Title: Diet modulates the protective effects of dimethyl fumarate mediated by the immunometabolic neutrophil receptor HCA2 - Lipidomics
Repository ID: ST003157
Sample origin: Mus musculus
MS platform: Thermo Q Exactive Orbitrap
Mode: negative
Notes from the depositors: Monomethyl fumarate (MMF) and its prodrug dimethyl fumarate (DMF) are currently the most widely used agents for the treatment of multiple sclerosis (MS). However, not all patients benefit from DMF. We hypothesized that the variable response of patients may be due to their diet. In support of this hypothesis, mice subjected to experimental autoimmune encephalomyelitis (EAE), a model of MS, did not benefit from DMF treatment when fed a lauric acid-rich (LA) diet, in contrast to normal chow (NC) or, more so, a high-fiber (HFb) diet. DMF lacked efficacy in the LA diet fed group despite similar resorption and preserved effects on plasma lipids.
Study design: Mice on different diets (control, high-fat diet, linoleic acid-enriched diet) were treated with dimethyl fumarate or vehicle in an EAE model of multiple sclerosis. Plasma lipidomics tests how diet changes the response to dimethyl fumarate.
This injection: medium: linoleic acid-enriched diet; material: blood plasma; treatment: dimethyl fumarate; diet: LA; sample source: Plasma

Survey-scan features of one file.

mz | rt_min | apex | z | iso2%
580.361 | 3.75 | 8.0e5 | 1 | -
557.108 | 3.75 | 7.9e5 | - | -
485.068 | 3.75 | 7.6e5 | - | -
520.340 | 3.75 | 5.7e5 | 1 | -
507.315 | 3.75 | 5.2e5 | - | -
667.307 | 3.75 | 4.9e5 | 1 | -
269.248 | 3.75 | 4.9e5 | 1 | -
462.298 | 3.75 | 4.8e5 | - | -
1229.330 | 3.75 | 3.6e5 | 1 | 29
453.262 | 3.75 | 2.9e5 | - | -
540.365 | 3.75 | 2.7e5 | - | -
479.277 | 3.75 | 2.4e5 | - | -
271.227 | 3.75 | 1.8e5 | - | -
466.293 | 3.75 | 1.4e5 | - | -
750.135 | 3.75 | 1.2e5 | 1 | -
696.451 | 3.79 | 8.4e5 | - | -
390.267 | 3.79 | 1.8e5 | - | -
489.306 | 3.84 | 1.1e6 | 1 | -
533.332 | 3.84 | 1.0e6 | 1 | -
618.376 | 3.84 | 7.9e5 | 1 | -
281.248 | 3.84 | 6.5e5 | 1 | -
558.355 | 3.84 | 6.2e5 | 1 | -
323.258 | 3.84 | 2.3e5 | - | -
748.361 | 3.84 | 1.8e5 | - | -
443.300 | 3.84 | 1.4e5 | - | -
295.263 | 3.86 | 1.0e6 | - | -
1295.685 | 3.86 | 9.9e5 | 1 | -
772.323 | 3.86 | 5.7e5 | - | -
694.429 | 3.86 | 3.3e5 | 1 | -
680.374 | 3.86 | 2.1e5 | - | -
297.243 | 3.86 | 2.0e5 | - | -
650.364 | 3.86 | 1.7e5 | - | -
327.232 | 3.91 | 5.8e5 | - | -
1363.672 | 3.91 | 4.9e5 | - | -
361.162 | 3.91 | 3.0e5 | - | -
405.188 | 3.91 | 2.1e5 | - | -
868.360 | 3.91 | 1.4e5 | - | -
1820.049 | 3.93 | 5.7e5 | - | -
1752.063 | 3.96 | 1.1e6 | - | -
508.301 | 3.98 | 1.0e6 | - | -
1105.736 | 3.98 | 9.5e5 | - | -
2798.761 | 3.98 | 7.3e5 | 1 | -
1135.749 | 3.98 | 6.5e5 | - | -
638.355 | 3.98 | 3.7e5 | - | -
303.232 | 4.01 | 1.0e6 | - | -
509.288 | 4.01 | 1.0e6 | - | -
558.332 | 4.01 | 9.4e5 | - | -
2274.410 | 4.01 | 8.1e5 | 1 | 88
1082.700 | 4.01 | 4.2e5 | - | -
585.351 | 4.01 | 4.1e5 | - | -
1641.101 | 4.04 | 1.1e6 | 1 | -
1605.056 | 4.04 | 4.6e5 | - | -
293.175 | 4.04 | 3.6e5 | - | -
1071.659 | 4.10 | 8.8e5 | 1 | -
398.233 | 4.10 | 7.6e5 | - | -
309.279 | 4.10 | 6.5e5 | - | -
1819.045 | 4.10 | 5.2e5 | - | -
1753.064 | 4.10 | 4.8e5 | - | -
1229.703 | 4.10 | 3.8e5 | - | -
506.324 | 4.13 | 9.2e5 | - | -
1221.657 | 4.13 | 4.2e5 | - | -
1363.672 | 4.13 | 3.8e5 | - | -
1664.011 | 4.13 | 2.3e5 | - | -
548.296 | 4.15 | 8.6e5 | - | -
638.403 | 4.15 | 6.2e5 | 1 | -
578.382 | 4.15 | 4.3e5 | - | -
1217.669 | 4.15 | 2.1e5 | - | -
1297.689 | 4.15 | 2.1e5 | - | -
713.128 | 4.15 | 1.7e5 | - | -
662.364 | 4.15 | 1.7e5 | - | -
772.323 | 4.18 | 5.3e5 | - | -
840.310 | 4.18 | 3.2e5 | - | -
1432.667 | 4.18 | 1.8e5 | - | -
684.272 | 4.18 | 1.5e5 | - | -
952.326 | 4.18 | 1.1e5 | - | -
1173.725 | 4.18 | 1.1e5 | - | -
1309.702 | 4.18 | 1.0e5 | - | -
409.274 | 4.18 | 8.0e4 | - | -
825.107 | 4.20 | 5.6e5 | 1 | 30
908.299 | 4.20 | 1.9e5 | - | -
976.286 | 4.20 | 1.4e5 | 1 | -
661.456 | 4.20 | 1.1e5 | - | -
1093.302 | 4.20 | 9.5e4 | - | -
662.459 | 4.20 | 8.4e4 | - | -
1499.646 | 4.20 | 8.3e4 | - | -
541.334 | 4.20 | 6.3e4 | - | -
1159.656 | 4.20 | 5.6e4 | - | -
344.004 | 4.20 | 3.7e4 | - | -
441.202 | 4.22 | 5.9e5 | 1 | -
1205.665 | 4.22 | 1.7e5 | 1 | -
620.393 | 4.22 | 1.7e5 | - | -
1013.602 | 4.22 | 1.5e5 | 1 | -
601.434 | 4.22 | 1.2e5 | - | -
560.372 | 4.22 | 1.1e5 | - | -
797.112 | 4.22 | 1.0e5 | - | -
1059.607 | 4.22 | 8.3e4 | 1 | -
842.098 | 4.22 | 8.2e4 | - | -
815.079 | 4.22 | 7.2e4 | - | -
1112.263 | 4.22 | 7.1e4 | - | -
1058.290 | 4.22 | 3.9e4 | - | -
433.332 | 4.22 | 3.4e4 | - | -
655.159 | 4.25 | 1.0e5 | - | -
656.160 | 4.25 | 7.4e4 | - | -
1432.745 | 4.25 | 6.1e4 | - | -
539.431 | 4.25 | 4.1e4 | - | -
396.218 | 4.27 | 8.3e5 | 1 | -
1128.601 | 4.27 | 9.0e4 | 1 | -
1107.625 | 4.27 | 4.9e4 | - | -
605.238 | 4.30 | 4.0e5 | 1 | -
627.220 | 4.30 | 2.3e5 | 1 | -
649.202 | 4.30 | 1.7e5 | 1 | -
697.478 | 4.30 | 1.7e5 | 1 | -
859.537 | 4.30 | 1.5e5 | 1 | 24
1286.686 | 4.30 | 8.6e4 | 1 | -
673.227 | 4.30 | 7.3e4 | 1 | -
492.346 | 4.30 | 6.8e4 | - | -
552.367 | 4.30 | 6.5e4 | 1 | -
1167.520 | 4.30 | 5.9e4 | - | -
741.214 | 4.30 | 4.9e4 | - | -
671.185 | 4.30 | 4.2e4 | - | -
637.457 | 4.33 | 1.1e5 | 1 | -
329.248 | 4.33 | 8.0e4 | - | -
754.075 | 4.33 | 5.2e4 | - | -
724.483 | 4.36 | 4.5e5 | 1 | -
522.321 | 4.36 | 1.8e5 | 1 | -
507.348 | 4.36 | 1.3e5 | - | -
1312.701 | 4.36 | 1.1e5 | 1 | -
997.607 | 4.36 | 6.4e4 | 2 | -
445.317 | 4.36 | 5.9e4 | 1 | -
792.471 | 4.36 | 5.2e4 | - | -
1043.613 | 4.36 | 4.7e4 | - | -
1203.651 | 4.36 | 4.5e4 | 1 | -
464.314 | 4.39 | 1.1e6 | 1 | -
494.362 | 4.39 | 9.1e5 | 1 | 5
522.356 | 4.39 | 9.0e5 | 1 | 5
554.383 | 4.39 | 6.7e5 | 1 | 6
481.298 | 4.39 | 6.5e5 | 1 | 10
491.323 | 4.39 | 4.6e5 | 1 | 7
463.289 | 4.39 | 4.5e5 | 1 | -
535.349 | 4.39 | 3.1e5 | 1 | 8
981.131 | 4.39 | 1.7e5 | 1 | 33
810.523 | 4.39 | 1.6e5 | 1 | -
532.302 | 4.39 | 8.8e4 | - | -
325.275 | 4.39 | 8.1e4 | - | -
584.384 | 4.39 | 8.1e4 | - | -
622.371 | 4.39 | 7.6e4 | 1 | -
397.332 | 4.39 | 7.0e4 | - | -
856.529 | 4.39 | 6.5e4 | 1 | -
690.359 | 4.39 | 5.9e4 | - | -
586.388 | 4.39 | 5.7e4 | 1 | -
651.369 | 4.39 | 4.7e4 | - | -
758.346 | 4.39 | 4.4e4 | - | -
602.438 | 4.39 | 4.0e4 | - | -
754.153 | 4.42 | 9.4e4 | 1 | 44
727.134 | 4.42 | 8.7e4 | 1 | 81
313.079 | 4.42 | 8.6e4 | - | -
737.163 | 4.42 | 7.5e4 | 1 | 40
781.189 | 4.42 | 7.5e4 | 1 | 42
646.410 | 4.42 | 6.8e4 | 1 | -
485.069 | 4.42 | 5.8e4 | - | -
297.047 | 4.42 | 5.7e4 | - | -
520.377 | 4.42 | 5.4e4 | - | -
419.315 | 4.42 | 4.8e4 | 1 | -
580.399 | 4.42 | 4.0e4 | - | -
971.102 | 4.42 | 3.7e4 | 1 | -
668.278 | 4.42 | 3.5e4 | - | -
297.280 | 4.47 | 3.5e5 | 1 | -
681.485 | 4.47 | 1.1e5 | 1 | -
281.285 | 4.47 | 9.6e4 | 1 | -
621.462 | 4.47 | 8.1e4 | 1 | -
349.272 | 4.47 | 7.4e4 | 1 | -
508.314 | 4.47 | 6.9e4 | 1 | -
1494.782 | 4.47 | 6.3e4 | 1 | -
490.331 | 4.47 | 4.5e4 | - | -
494.326 | 4.47 | 4.3e4 | 1 | -
466.331 | 4.50 | 3.9e5 | 1 | 4
523.343 | 4.50 | 1.3e5 | - | -
722.463 | 4.50 | 1.2e5 | 1 | -
628.420 | 4.50 | 7.5e4 | 1 | -
568.397 | 4.50 | 7.5e4 | - | -
299.259 | 4.50 | 5.4e4 | - | -
680.457 | 4.50 | 4.1e4 | - | -
444.316 | 4.50 | 3.9e4 | - | -
1283.643 | 4.53 | 1.7e5 | 1 | 27
1348.724 | 4.53 | 9.9e4 | 1 | 36
776.515 | 4.53 | 8.5e4 | 1 | -
794.528 | 4.53 | 6.2e4 | 1 | -
662.440 | 4.53 | 4.2e4 | 1 | -
840.534 | 4.53 | 4.1e4 | - | -
511.346 | 4.53 | 3.6e4 | - | -
1351.632 | 4.53 | 3.5e4 | 1 | -
367.285 | 4.55 | 6.2e4 | 1 | -
763.562 | 4.55 | 4.9e4 | 1 | -
1288.704 | 4.55 | 4.8e4 | 1 | -
569.303 | 4.55 | 3.4e4 | - | -
694.476 | 4.57 | 6.9e5 | 1 | 10
501.315 | 4.57 | 5.2e5 | 1 | 7
684.447 | 4.57 | 2.7e5 | 1 | 37
1478.787 | 4.57 | 1.8e5 | 1 | 34
762.463 | 4.57 | 1.4e5 | 1 | -
